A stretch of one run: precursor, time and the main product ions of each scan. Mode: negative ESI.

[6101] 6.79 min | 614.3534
584.327:67 596.358:33 614.352:100

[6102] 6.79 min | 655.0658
134.040:11 134.050:22 290.083:22 294.933:11 304.034:11 328.043:34 522.023:11 595.024:11 614.314:11 655.061:100

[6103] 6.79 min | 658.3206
542.314:20 543.270:20 655.057:20 658.320:100

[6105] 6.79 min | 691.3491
154.056:25 335.086:25 544.069:25 594.058:25 686.082:100 686.115:50 686.277:25

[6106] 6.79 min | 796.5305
686.075:12 686.097:23 691.333:12 691.374:23 692.117:12 752.476:12 752.503:23 796.531:100

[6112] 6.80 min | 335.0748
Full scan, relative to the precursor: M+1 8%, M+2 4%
78.958:93 96.968:6 152.994:22 171.004:100 243.029:17 335.076:28

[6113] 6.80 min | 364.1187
59.013:20 78.958:40 89.022:20 96.973:20 99.053:40 128.035:40 143.050:40 152.991:60 171.008:100 179.047:40 210.095:40 275.053:40 335.056:40 335.071:40

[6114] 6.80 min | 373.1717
59.012:33 71.016:33 88.040:67 114.021:33 115.003:33 125.047:33 128.041:67 143.046:33 145.057:33 145.092:33 154.065:33 239.150:100 257.156:67 338.172:67

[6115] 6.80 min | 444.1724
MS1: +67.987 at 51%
100.041:28 101.021:14 110.074:14 119.031:14 128.036:28 154.060:14 168.028:14 179.091:28 223.086:100 239.152:14 257.149:14 257.203:14 325.115:14 371.116:28

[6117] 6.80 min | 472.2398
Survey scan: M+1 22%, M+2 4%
114.056:11 115.051:28 127.051:8 145.062:87 167.078:7 242.149:16 283.139:24 313.147:16 354.211:12 398.208:10 410.196:12 428.208:58 454.220:11 472.237:100

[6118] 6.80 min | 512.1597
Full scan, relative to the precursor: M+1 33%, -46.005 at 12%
87.007:17 115.056:17 145.058:26 167.084:17 242.149:26 283.137:17 290.085:63 313.154:17 335.079:17 354.208:26 398.194:26 428.214:100 472.228:43 472.252:26

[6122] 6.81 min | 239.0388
43.001:14 57.033:14 59.018:56 61.986:56 67.031:28 72.012:28 87.005:28 93.047:42 101.021:28 110.074:28 136.049:42 137.031:28 154.065:100 223.029:28

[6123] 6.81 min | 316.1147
41.995:16 59.017:16 78.957:32 96.969:16 110.037:100 127.049:47 128.036:47 134.050:63 135.043:16 145.058:16 146.041:32 154.062:47 158.929:32 211.000:32

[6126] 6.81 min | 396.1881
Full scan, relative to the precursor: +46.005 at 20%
101.022:50 113.072:50 114.054:50 126.030:50 127.051:100 132.029:50 136.052:50 153.057:50 154.060:50 176.046:50 194.097:50 211.108:50 242.110:50 281.131:100

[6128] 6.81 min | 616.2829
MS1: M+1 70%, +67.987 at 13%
96.969:100 153.066:100 160.054:100 249.050:100 351.179:100 372.205:100 395.188:100 396.188:100 572.244:100

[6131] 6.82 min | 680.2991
59.017:67 253.078:33 261.141:33 328.038:33 370.175:33 414.182:33 414.208:33 444.210:33 555.995:67 556.028:33 556.993:33 636.249:100 636.274:100 655.032:67

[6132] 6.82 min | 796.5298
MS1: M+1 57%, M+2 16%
636.263:33 636.285:33 680.276:100 752.484:100 752.523:33

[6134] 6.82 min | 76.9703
59.972:100 76.969:100

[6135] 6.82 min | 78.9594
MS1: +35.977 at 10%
62.962:23 78.959:100

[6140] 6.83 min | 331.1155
78.960:35 80.038:3 93.045:7 98.025:3 136.054:5 137.034:19 145.097:14 152.994:5 154.063:100 155.043:7 158.126:7 171.004:32 215.149:22 301.140:5

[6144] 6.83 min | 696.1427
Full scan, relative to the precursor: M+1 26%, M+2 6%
78.959:2 158.925:1 272.948:1 272.966:2 346.050:3 367.086:1 367.102:1 397.008:1 408.005:4 429.040:4 508.104:1 664.119:9 693.933:1 696.141:100

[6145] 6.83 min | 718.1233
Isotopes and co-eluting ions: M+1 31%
78.955:2 346.060:2 407.988:2 429.046:5 498.028:2 664.126:5 686.090:7 686.112:7 696.141:46 696.322:5 696.393:9 696.419:5 697.138:5 718.130:100

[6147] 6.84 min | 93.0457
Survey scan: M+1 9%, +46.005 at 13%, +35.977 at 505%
93.045:100

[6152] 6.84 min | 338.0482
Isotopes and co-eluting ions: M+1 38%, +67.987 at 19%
59.012:33 95.021:33 105.991:67 120.011:33 127.052:100 139.051:33 141.070:100 162.023:33 173.054:33 183.046:67 185.055:33 217.023:33 219.035:33

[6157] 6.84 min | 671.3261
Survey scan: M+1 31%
89.021:3 100.043:3 119.028:3 160.065:6 252.178:6 321.129:10 335.061:3 346.045:3 406.253:16 408.005:3 450.231:16 664.112:50 665.133:6 671.330:100

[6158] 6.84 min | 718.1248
664.123:9 671.290:6 671.312:17 671.345:16 671.377:6 686.082:6 686.115:3 715.857:3 718.126:100

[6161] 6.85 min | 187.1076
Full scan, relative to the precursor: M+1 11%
116.073:100 142.051:100

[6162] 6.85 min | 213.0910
78.953:50 78.960:100 98.033:100

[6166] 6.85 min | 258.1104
61.986:50 74.020:50 78.957:50 87.057:50 127.049:100 131.051:50 154.067:50 196.022:50 233.143:100

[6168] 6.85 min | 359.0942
59.012:20 61.989:20 85.016:20 116.020:20 119.049:40 134.060:60 154.062:40 163.036:20 168.028:80 182.046:60 201.139:40 211.077:40 272.085:60 272.099:100

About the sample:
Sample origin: Homo sapiens
MS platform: ABI Sciex 6600 TripleTOF
This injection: genotype: wild type; strain: PLC/PRF/5 (PLC) hepatocellular carcinoma cell line; material: Cultured cells; chromatography: HILIC; ACQUITY UPLC BEH Amide (100 x 2.1mm,1.7um)
Study: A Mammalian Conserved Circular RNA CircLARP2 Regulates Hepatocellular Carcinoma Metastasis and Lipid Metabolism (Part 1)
